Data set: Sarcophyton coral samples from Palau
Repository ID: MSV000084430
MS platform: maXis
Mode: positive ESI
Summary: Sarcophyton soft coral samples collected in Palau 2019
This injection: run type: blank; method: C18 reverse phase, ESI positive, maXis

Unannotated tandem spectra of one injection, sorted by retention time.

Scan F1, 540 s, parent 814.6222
- 124.970;3
- 146.955;5
- 157.078;3
- 184.052;72
- 185.055;4
- 186.058;3
- 361.259;4
- 362.269;2
- 486.366;3
- 613.567;3
- 757.529;5
- 759.527;4
- 760.530;4
- 794.609;6
- 795.622;3
- 811.651;2
- 812.613;3
- 814.625;100

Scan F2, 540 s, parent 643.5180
- 95.053;3
- 119.056;4
- 133.075;3
- 245.211;4
- 256.249;4
- 262.239;66
- 263.242;15
- 264.252;3
- 280.250;28
- 281.253;5
- 334.300;4
- 500.480;100
- 501.483;36
- 502.490;9
- 518.490;98
- 519.493;38
- 520.501;9
- 625.507;4

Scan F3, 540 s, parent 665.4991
- 123.015;5
- 129.974;13
- 147.988;100
- 148.991;5
- 177.143;5
- 282.269;7
- 300.279;19
- 500.480;5
- 538.517;61
- 539.526;27
- 540.474;73
- 541.477;26
- 542.482;6
- 558.484;94
- 559.486;41
- 560.489;11
- 647.500;5
- 665.501;83

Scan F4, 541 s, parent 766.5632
- 86.063;2
- 184.052;100
- 185.055;7
- 265.239;3
- 308.284;4
- 321.303;6
- 322.305;2
- 339.282;5
- 361.265;2
- 507.163;2
- 625.518;28
- 626.521;14
- 707.501;3
- 709.517;3
- 766.572;5

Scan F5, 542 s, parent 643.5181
- 95.054;4
- 109.071;4
- 119.057;4
- 245.211;4
- 256.249;4
- 262.238;73
- 263.242;16
- 264.252;3
- 280.250;26
- 281.254;6
- 334.301;5
- 500.480;100
- 501.483;40
- 502.488;8
- 518.490;99
- 519.494;34
- 520.499;10
- 625.508;4

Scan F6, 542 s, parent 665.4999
- 97.072;4
- 129.975;11
- 147.988;90
- 282.263;6
- 300.279;19
- 301.284;9
- 311.287;6
- 538.516;53
- 539.520;23
- 540.473;100
- 541.475;34
- 542.484;6
- 558.483;80
- 559.487;31
- 560.497;7
- 663.413;7
- 663.526;4
- 665.500;96

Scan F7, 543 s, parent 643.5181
- 95.053;3
- 109.071;3
- 133.074;3
- 245.210;4
- 256.250;3
- 262.239;70
- 263.242;16
- 264.255;4
- 280.251;28
- 281.256;5
- 334.299;6
- 500.480;100
- 501.483;39
- 502.491;9
- 518.490;99
- 519.494;40
- 520.500;11
- 625.508;4

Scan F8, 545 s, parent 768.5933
- 184.052;100
- 185.056;5
- 321.304;7
- 322.306;3
- 339.281;4
- 361.264;5
- 625.518;18
- 626.521;11
- 707.501;5
- 708.499;2
- 709.511;3
- 766.575;5
- 768.592;5

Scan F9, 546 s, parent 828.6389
- 104.076;11
- 132.075;8
- 184.053;30
- 186.054;3
- 300.276;3
- 355.177;3
- 361.263;4
- 566.553;14
- 567.551;6
- 639.569;3
- 640.574;6
- 641.581;5
- 687.487;7
- 765.538;3
- 766.532;4
- 825.678;4
- 826.623;16
- 828.639;100

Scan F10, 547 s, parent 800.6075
- 86.063;1
- 104.076;19
- 105.079;1
- 132.075;8
- 133.079;1
- 178.086;1
- 184.052;17
- 185.056;2
- 472.360;1
- 544.362;1
- 797.628;2
- 798.632;1
- 800.607;100

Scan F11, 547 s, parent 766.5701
- 146.956;3
- 184.052;100
- 185.055;4
- 203.159;2
- 265.239;2
- 321.305;12
- 322.311;3
- 339.278;5
- 361.264;5
- 507.165;3
- 561.522;2
- 625.518;20
- 626.522;8
- 627.522;2
- 707.503;8
- 708.508;3
- 709.516;3
- 766.574;8

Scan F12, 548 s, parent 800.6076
- 86.063;1
- 104.076;21
- 105.079;1
- 132.075;9
- 133.078;1
- 178.086;2
- 184.052;21
- 185.055;2
- 186.058;1
- 472.361;1
- 544.362;1
- 797.628;2
- 798.635;1
- 800.608;100

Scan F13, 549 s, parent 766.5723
- 86.063;2
- 146.957;5
- 184.052;100
- 185.056;4
- 321.305;12
- 322.308;5
- 339.281;6
- 361.265;5
- 625.517;16
- 626.523;9
- 705.488;2
- 707.501;8
- 708.509;4
- 709.517;4
- 764.598;2
- 766.575;5

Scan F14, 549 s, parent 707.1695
- 182.035;4
- 184.053;9
- 223.043;3
- 225.044;5
- 301.051;2
- 348.257;6
- 355.059;4
- 358.058;3
- 361.268;14
- 362.266;5
- 373.189;3
- 404.286;3
- 563.538;3
- 585.529;2
- 704.517;3
- 704.586;11
- 705.578;4
- 707.171;100

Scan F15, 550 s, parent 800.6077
- 86.063;1
- 104.076;20
- 105.078;1
- 124.972;1
- 132.075;8
- 133.077;1
- 178.085;2
- 184.052;27
- 185.055;3
- 186.059;1
- 472.358;1
- 544.362;1
- 797.628;2
- 798.637;1
- 800.607;100

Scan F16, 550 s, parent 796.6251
- 104.076;15
- 132.075;6
- 184.052;100
- 185.055;6
- 796.625;7

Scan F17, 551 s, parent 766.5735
- 86.062;4
- 146.956;4
- 184.052;100
- 185.056;5
- 321.305;20
- 322.307;6
- 339.278;5
- 361.264;8
- 406.301;3
- 561.525;3
- 583.502;3
- 625.520;19
- 626.521;9
- 705.484;3
- 707.500;11
- 708.506;4
- 764.554;3
- 766.575;9

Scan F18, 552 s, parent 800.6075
- 86.063;1
- 104.076;20
- 105.079;1
- 124.972;1
- 132.075;9
- 133.078;1
- 178.086;2
- 184.052;33
- 185.055;4
- 186.057;1
- 472.359;1
- 544.361;1
- 797.626;2
- 798.635;1
- 800.607;100

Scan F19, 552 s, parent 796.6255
- 104.076;11
- 132.075;5
- 184.052;100
- 185.056;6
- 796.625;8

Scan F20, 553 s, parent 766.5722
- 146.957;10
- 184.052;100
- 185.056;8
- 321.304;23
- 322.307;4
- 339.279;4
- 361.268;8
- 362.269;5
- 406.300;4
- 561.523;4
- 625.518;15
- 626.525;10
- 705.486;5
- 707.498;16
- 708.505;8
- 709.513;5
- 764.576;5
- 766.576;12

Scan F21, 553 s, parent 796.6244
- 104.076;9
- 124.972;2
- 132.075;4
- 184.052;100
- 185.055;6
- 796.624;8

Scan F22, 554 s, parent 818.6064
- 86.063;7
- 146.957;33
- 184.052;68
- 613.552;13
- 614.557;10
- 635.536;26
- 636.544;12
- 757.514;12
- 758.515;8
- 759.532;100
- 760.537;52
- 761.538;15
- 763.514;56
- 764.522;16
- 814.625;10
- 815.626;31
- 816.626;17
- 818.608;74

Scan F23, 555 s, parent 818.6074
- 86.062;12
- 146.956;41
- 184.052;68
- 613.554;11
- 614.560;8
- 635.537;33
- 636.542;25
- 637.546;5
- 757.518;11
- 758.523;6
- 759.532;100
- 760.535;54
- 761.543;18
- 763.515;47
- 764.520;20
- 815.622;23
- 816.603;13
- 818.609;73

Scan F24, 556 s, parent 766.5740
- 146.957;9
- 184.052;100
- 185.058;8
- 321.304;25
- 322.307;7
- 361.268;10
- 406.304;3
- 561.525;5
- 583.502;4
- 625.521;12
- 626.522;6
- 705.485;7
- 706.489;3
- 707.499;17
- 708.504;7
- 709.504;5
- 764.563;3
- 766.571;14

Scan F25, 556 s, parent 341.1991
- 81.035;6
- 128.927;9
- 145.074;7
- 315.155;9
- 339.187;24
- 341.200;100

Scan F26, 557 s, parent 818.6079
- 85.066;6
- 146.957;34
- 184.052;66
- 613.558;15
- 614.558;8
- 633.525;6
- 635.540;30
- 636.540;15
- 757.518;9
- 759.533;100
- 760.533;45
- 761.545;9
- 763.514;34
- 764.516;16
- 814.625;7
- 815.626;16
- 816.631;14
- 818.608;76

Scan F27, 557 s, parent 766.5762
- 86.063;4
- 146.957;10
- 184.052;100
- 185.055;8
- 321.305;28
- 322.307;6
- 339.280;4
- 361.266;10
- 561.515;4
- 583.506;4
- 625.519;11
- 626.519;8
- 705.483;7
- 707.498;22
- 708.504;7
- 709.507;5
- 764.559;7
- 766.577;14

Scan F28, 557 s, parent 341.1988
- 119.053;10
- 121.073;12
- 151.096;5
- 209.063;5
- 339.178;18
- 341.197;100

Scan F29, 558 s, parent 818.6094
- 86.062;5
- 146.957;28
- 184.052;55
- 383.363;4
- 613.558;15
- 614.558;8
- 633.521;4
- 635.537;31
- 636.536;14
- 757.510;8
- 759.533;100
- 760.536;46
- 761.538;11
- 763.518;36
- 764.518;11
- 815.627;14
- 816.612;12
- 818.607;78

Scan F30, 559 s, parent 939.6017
- 184.052;6
- 207.978;4
- 341.293;3
- 365.221;2
- 518.491;6
- 519.485;3
- 520.509;2
- 553.761;2
- 624.515;3
- 681.585;5
- 734.536;2
- 759.536;2
- 774.544;3
- 879.584;3
- 937.596;5
- 937.651;3
- 937.803;4
- 939.601;100

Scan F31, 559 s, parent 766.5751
- 95.054;4
- 146.956;12
- 184.052;100
- 185.058;5
- 321.305;24
- 322.306;7
- 339.279;4
- 361.264;11
- 406.302;3
- 625.521;12
- 626.522;7
- 705.482;10
- 706.486;4
- 707.500;19
- 708.502;12
- 709.516;6
- 764.555;6
- 766.575;16

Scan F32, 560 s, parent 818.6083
- 86.062;7
- 146.956;32
- 184.052;71
- 507.271;5
- 613.554;16
- 614.564;5
- 635.541;38
- 636.540;12
- 757.513;8
- 759.531;100
- 760.537;41
- 761.542;12
- 762.537;6
- 763.513;27
- 764.518;12
- 815.630;16
- 816.611;12
- 818.607;67

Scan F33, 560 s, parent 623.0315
- 289.930;6
- 290.913;4
- 331.945;8
- 351.951;9
- 353.946;5
- 373.956;4
- 393.963;11
- 413.971;12
- 415.969;13
- 455.984;13
- 457.983;4
- 475.990;17
- 477.986;33
- 478.989;4
- 540.004;80
- 541.005;11
- 558.018;27
- 623.031;100

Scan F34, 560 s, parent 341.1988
- 105.035;6
- 107.056;10
- 145.077;7
- 149.069;6
- 181.075;6
- 209.058;10
- 265.094;5
- 299.182;5
- 339.184;20
- 341.198;100

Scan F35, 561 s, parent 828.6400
- 104.075;15
- 132.076;7
- 147.092;3
- 184.051;28
- 185.054;4
- 566.551;7
- 640.574;7
- 641.587;4
- 766.524;3
- 766.563;3
- 785.552;3
- 787.562;2
- 825.504;2
- 825.574;2
- 825.662;4
- 826.558;2
- 826.624;11
- 828.636;100

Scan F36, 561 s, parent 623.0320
- 269.921;5
- 289.930;5
- 331.942;10
- 351.952;6
- 353.945;7
- 393.964;15
- 395.961;4
- 413.970;14
- 415.967;13
- 455.982;14
- 457.979;5
- 475.990;22
- 477.984;33
- 478.987;4
- 540.004;96
- 541.007;8
- 558.014;25
- 623.030;100

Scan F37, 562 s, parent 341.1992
- 95.015;5
- 97.033;8
- 102.059;14
- 105.038;8
- 116.081;11
- 119.058;5
- 125.068;5
- 130.096;7
- 161.107;5
- 163.052;5
- 165.073;5
- 171.097;6
- 173.112;5
- 339.125;5
- 339.179;20
- 341.198;100

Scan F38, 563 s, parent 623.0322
- 287.935;4
- 331.944;9
- 351.951;5
- 373.957;5
- 393.965;19
- 395.960;5
- 413.970;10
- 415.968;12
- 455.983;15
- 457.978;6
- 475.989;24
- 477.986;35
- 540.004;89
- 541.005;9
- 558.014;27
- 559.017;4
- 623.032;100

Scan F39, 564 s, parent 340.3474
- 79.019;2
- 81.034;2
- 88.041;3
- 102.060;3
- 107.056;3
- 111.086;2
- 116.077;2
- 121.075;2
- 130.097;2
- 144.112;2
- 158.131;3
- 160.063;2
- 172.150;2
- 181.064;2
- 186.163;2
- 209.059;2
- 241.229;2
- 340.347;100

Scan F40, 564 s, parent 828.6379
- 86.066;2
- 98.065;2
- 104.076;16
- 132.075;8
- 163.984;2
- 178.087;2
- 184.052;26
- 185.055;3
- 355.183;3
- 566.552;2
- 640.577;4
- 641.578;4
- 766.557;2
- 785.549;2
- 825.651;2
- 825.762;2
- 826.625;8
- 828.639;100

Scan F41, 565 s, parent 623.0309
- 289.930;6
- 290.919;4
- 291.927;4
- 331.945;10
- 351.951;8
- 353.945;5
- 391.967;5
- 393.964;19
- 413.970;12
- 415.965;12
- 455.984;19
- 457.980;7
- 475.989;20
- 477.986;32
- 540.004;87
- 541.009;11
- 558.014;33
- 623.031;100

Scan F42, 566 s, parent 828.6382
- 104.075;15
- 132.075;10
- 133.076;2
- 135.091;2
- 163.983;3
- 178.084;2
- 184.052;25
- 355.179;8
- 356.186;2
- 357.193;4
- 500.274;2
- 566.549;4
- 640.576;6
- 641.579;4
- 665.597;2
- 825.680;3
- 826.625;9
- 828.641;100

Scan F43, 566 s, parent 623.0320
- 289.931;7
- 331.945;10
- 351.952;7
- 353.947;5
- 373.956;4
- 393.963;16
- 413.969;9
- 415.969;11
- 455.984;18
- 457.979;5
- 475.989;18
- 477.984;30
- 478.978;4
- 540.004;78
- 541.008;10
- 558.016;27
- 559.020;4
- 623.032;100

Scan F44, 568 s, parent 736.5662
- 119.055;6
- 121.074;7
- 146.956;9
- 182.035;20
- 184.052;97
- 203.163;15
- 269.211;14
- 307.289;13
- 361.265;100
- 362.267;20
- 376.288;22
- 432.315;11
- 434.332;6
- 611.541;6
- 613.553;13
- 679.463;13
- 680.473;7
- 734.595;6

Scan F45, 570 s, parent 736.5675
- 119.055;12
- 133.073;10
- 171.093;8
- 182.035;20
- 184.051;95
- 185.055;13
- 203.159;14
- 307.290;7
- 361.265;100
- 362.268;30
- 376.290;18
- 377.291;11
- 432.320;17
- 611.543;10
- 613.557;18
- 679.467;18
- 733.561;8
- 734.567;11

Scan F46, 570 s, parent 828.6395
- 104.076;23
- 105.080;2
- 132.075;4
- 137.032;2
- 163.987;4
- 165.071;2
- 184.051;23
- 419.244;2
- 544.352;2
- 566.546;4
- 640.579;4
- 641.583;3
- 765.530;2
- 786.556;2
- 811.622;2
- 825.532;2
- 826.617;10
- 828.637;100

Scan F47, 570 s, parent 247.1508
- 83.027;4
- 107.030;11
- 120.052;3
- 124.059;100
- 125.063;4
- 145.940;4
- 148.061;32
- 165.089;6
- 188.098;3

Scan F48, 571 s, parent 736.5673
- 105.039;6
- 107.056;5
- 133.075;6
- 164.024;6
- 182.037;26
- 184.052;66
- 203.158;11
- 269.213;8
- 307.289;13
- 361.265;100
- 362.269;26
- 376.290;17
- 432.317;17
- 433.318;7
- 613.556;8
- 679.466;9
- 733.588;5
- 734.570;8

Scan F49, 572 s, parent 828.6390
- 86.062;3
- 104.076;12
- 132.074;7
- 133.077;2
- 163.986;2
- 178.087;2
- 184.052;17
- 544.361;2
- 566.548;3
- 639.573;2
- 640.581;4
- 641.586;3
- 785.546;2
- 786.548;2
- 825.621;2
- 825.670;3
- 826.627;8
- 828.640;100

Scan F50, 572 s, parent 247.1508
- 116.943;4
- 124.059;100
- 125.062;10
- 135.946;6
- 148.062;48
- 165.091;13
- 166.959;4

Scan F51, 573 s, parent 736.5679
- 97.068;8
- 119.057;8
- 135.089;9
- 164.025;7
- 182.036;33
- 184.052;85
- 203.161;16
- 269.215;11
- 307.287;11
- 361.264;100
- 362.266;33
- 376.291;24
- 432.317;18
- 611.537;10
- 613.552;12
- 614.562;8
- 679.466;8
- 736.577;7

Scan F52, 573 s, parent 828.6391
- 104.077;16
- 132.074;6
- 184.054;16
- 185.056;2
- 220.018;2
- 293.196;2
- 566.560;3
- 567.555;2
- 613.558;1
- 639.571;3
- 640.579;7
- 665.503;2
- 687.581;1
- 766.523;2
- 785.555;2
- 825.672;3
- 826.625;11
- 828.638;100

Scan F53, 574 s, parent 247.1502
- 80.913;4
- 83.026;5
- 105.038;3
- 107.030;6
- 120.029;3
- 124.058;100
- 125.060;6
- 148.061;26
- 152.939;3
- 165.090;10
- 174.085;4

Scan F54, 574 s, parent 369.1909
- 104.958;11
- 119.056;13
- 123.012;18
- 123.052;27
- 133.076;11
- 137.108;12
- 159.089;14
- 163.051;21
- 184.867;31
- 193.066;14
- 196.080;12
- 197.061;16
- 209.100;16
- 237.091;17
- 269.124;14
- 279.144;18
- 367.157;13
- 369.191;100

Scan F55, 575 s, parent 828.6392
- 85.066;2
- 104.076;21
- 132.074;9
- 184.052;16
- 185.060;2
- 251.113;2
- 566.547;3
- 639.578;2
- 640.578;4
- 641.587;3
- 713.561;2
- 766.569;4
- 787.569;2
- 825.540;2
- 825.628;3
- 825.688;3
- 826.618;6
- 828.640;100

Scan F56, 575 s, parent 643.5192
- 262.238;73
- 263.242;14
- 264.255;51
- 265.258;10
- 280.251;46
- 334.306;7
- 500.479;90
- 501.483;36
- 502.495;71
- 503.502;17
- 518.490;100
- 519.492;37
- 520.505;69
- 521.504;16
- 522.521;9
- 640.553;8
- 640.942;8
- 641.432;7

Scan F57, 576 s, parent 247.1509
- 83.026;5
- 106.057;4
- 107.031;10
- 117.932;5
- 124.059;100
- 140.046;4
- 148.063;19
- 165.090;16
- 187.066;5

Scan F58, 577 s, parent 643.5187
- 95.053;10
- 109.071;7
- 256.248;8
- 262.239;56
- 263.243;15
- 264.254;52
- 280.250;38
- 339.179;6
- 500.479;92
- 501.482;30
- 502.493;75
- 503.498;17
- 518.490;100
- 519.497;25
- 520.506;61
- 521.508;18
- 522.526;9
- 641.432;7

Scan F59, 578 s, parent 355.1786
- 95.055;6
- 123.010;8
- 184.871;5
- 209.059;7
- 230.122;8
- 251.073;7
- 267.103;6
- 279.065;5
- 295.136;8
- 353.162;9
- 355.178;100

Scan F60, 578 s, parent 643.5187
- 93.037;8
- 262.238;63
- 263.243;17
- 264.254;42
- 265.252;10
- 280.249;41
- 281.252;8
- 500.482;100
- 501.481;36
- 502.495;69
- 503.496;23
- 518.490;77
- 519.494;29
- 520.505;60
- 521.510;16
- 522.519;9
- 641.351;8
- 643.523;11

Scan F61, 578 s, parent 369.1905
- 121.075;19
- 123.014;14
- 135.090;15
- 158.975;11
- 179.048;11
- 179.085;14
- 181.060;12
- 184.867;44
- 221.094;16
- 237.095;25
- 298.097;21
- 367.131;12
- 367.210;14
- 369.193;100

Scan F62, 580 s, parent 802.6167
- 104.076;19
- 132.075;9
- 184.052;8
- 800.607;100
- 802.618;17

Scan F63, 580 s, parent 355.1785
- 95.055;7
- 119.058;6
- 139.043;7
- 143.058;6
- 159.092;9
- 165.026;10
- 181.063;7
- 209.061;6
- 223.075;6
- 265.084;7
- 353.169;8
- 355.178;100

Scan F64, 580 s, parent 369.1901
- 104.030;38
- 137.029;59
- 138.046;36
- 146.979;57
- 177.061;37
- 181.063;61
- 184.869;100
- 195.041;37
- 197.058;43
- 197.097;39
- 223.076;56
- 237.098;99
- 249.094;41
- 279.147;42
- 289.127;39
- 299.045;40
- 367.165;51
- 367.372;39

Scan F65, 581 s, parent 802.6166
- 104.076;19
- 132.075;7
- 178.086;2
- 184.052;8
- 185.056;3
- 800.608;100
- 802.615;17

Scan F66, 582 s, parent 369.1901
- 80.911;25
- 121.033;26
- 123.013;74
- 137.033;40
- 151.050;24
- 153.033;25
- 181.063;27
- 183.041;52
- 184.870;100
- 195.079;48
- 224.080;31
- 237.093;87
- 295.140;24
- 309.155;28
- 367.204;25

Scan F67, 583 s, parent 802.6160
- 104.076;19
- 132.074;7
- 184.053;9
- 185.056;2
- 800.606;100
- 802.616;19

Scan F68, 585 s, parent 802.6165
- 104.076;18
- 132.074;9
- 178.086;2
- 184.052;8
- 799.636;2
- 800.607;100
- 802.616;20

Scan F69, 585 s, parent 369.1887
- 123.018;41
- 123.062;39
- 163.049;39
- 177.068;47
- 179.085;41
- 181.061;88
- 184.865;100
- 193.066;48
- 197.096;48
- 209.059;50
- 223.075;42
- 236.118;40
- 237.093;59
- 295.142;49
- 309.158;55

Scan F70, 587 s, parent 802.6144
- 104.076;17
- 132.075;7
- 184.052;10
- 185.055;2
- 800.607;100
- 802.615;22

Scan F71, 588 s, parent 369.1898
- 123.017;17
- 124.055;9
- 147.089;12
- 165.026;10
- 179.047;12
- 179.082;12
- 181.059;12
- 183.043;16
- 184.869;12
- 193.064;8
- 235.114;9
- 237.091;10
- 269.083;8
- 309.157;9
- 312.311;8
- 367.166;12
- 367.193;14
- 369.191;100

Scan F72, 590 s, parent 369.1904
- 91.018;8
- 101.040;8
- 109.035;8
- 123.011;14
- 169.024;10
- 179.046;14
- 181.059;9
- 183.040;13
- 184.868;22
- 223.077;12
- 240.101;8
- 261.132;8
- 310.171;11
- 311.168;11
- 312.168;8
- 367.171;14
- 367.205;22
- 369.193;100

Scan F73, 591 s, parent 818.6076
- 146.957;30
- 184.051;28
- 503.341;5
- 613.561;15
- 614.562;6
- 635.540;21
- 636.545;14
- 637.544;5
- 759.531;100
- 760.537;55
- 761.542;16
- 763.517;23
- 764.523;11
- 815.624;21
- 816.563;10
- 816.627;15
- 816.694;6
- 818.606;71

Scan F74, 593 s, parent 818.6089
- 86.064;8
- 146.957;29
- 184.051;30
- 613.550;11
- 635.539;25
- 636.537;19
- 637.543;6
- 757.524;6
- 759.532;100
- 760.541;53
- 761.541;11
- 763.514;21
- 764.518;8
- 815.625;30
- 816.565;19
- 816.633;18
- 816.729;5
- 818.605;68
